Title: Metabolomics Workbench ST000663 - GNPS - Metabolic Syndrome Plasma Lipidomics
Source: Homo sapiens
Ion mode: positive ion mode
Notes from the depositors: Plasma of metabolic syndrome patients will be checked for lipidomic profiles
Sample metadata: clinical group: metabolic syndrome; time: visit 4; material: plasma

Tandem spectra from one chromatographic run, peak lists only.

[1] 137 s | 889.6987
573.274:5 617.479:4 631.433:6 633.436:100 651.430:4 651.450:6 769.483:7 829.400:6 829.510:7 829.641:49 847.648:36 889.701:5

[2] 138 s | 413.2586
157.014:13 232.992:11 295.196:100 295.217:15 301.152:6 312.171:9 313.206:33 353.151:23 355.219:20

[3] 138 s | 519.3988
125.098:2 239.160:4 295.194:8 303.229:5 314.275:3 355.219:4 434.176:3 459.202:4 459.268:5 460.256:10 460.270:4 483.389:4 501.396:8 519.401:100

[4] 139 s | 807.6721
184.074:5 295.195:46 313.209:22 524.372:5 551.431:100 569.444:7 569.468:17 687.323:4 687.349:13 807.670:59

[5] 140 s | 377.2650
98.976:1 256.964:34 274.977:8 295.193:3 316.988:2 377.266:100

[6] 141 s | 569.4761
184.072:13 191.141:9 219.173:11 468.152:13 468.175:5 486.161:5 509.272:10 509.298:6 524.372:100 527.426:8 533.461:12 534.455:16 551.459:18 552.329:5

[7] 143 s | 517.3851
147.019:2 215.141:3 223.051:7 237.144:13 237.166:17 239.162:12 303.233:5 405.123:16 461.169:4 461.195:33 517.388:100

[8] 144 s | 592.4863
59.065:11 279.235:11 389.356:5 403.354:7 450.760:10 512.421:7 521.434:13 524.346:6 524.367:14 532.386:11 539.448:15 543.338:13 557.458:100 575.458:35

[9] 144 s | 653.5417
59.061:25 633.451:3 636.285:21 653.547:100

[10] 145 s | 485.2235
279.104:7 279.117:10 297.115:9 305.235:45 321.213:38 323.231:17 335.192:9 365.240:12 365.257:7 373.099:24 383.261:18 417.156:8 429.161:68 485.224:100

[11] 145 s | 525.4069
86.097:5 104.108:25 105.111:7 125.000:7 184.074:100 185.077:30 342.310:7 507.365:58 523.696:5

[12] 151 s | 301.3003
132.933:56 155.006:20 171.004:20 180.977:49 188.993:40 199.017:21 240.995:22 245.057:26 258.995:21 266.263:19 284.182:63 284.229:22 284.264:23 284.296:100
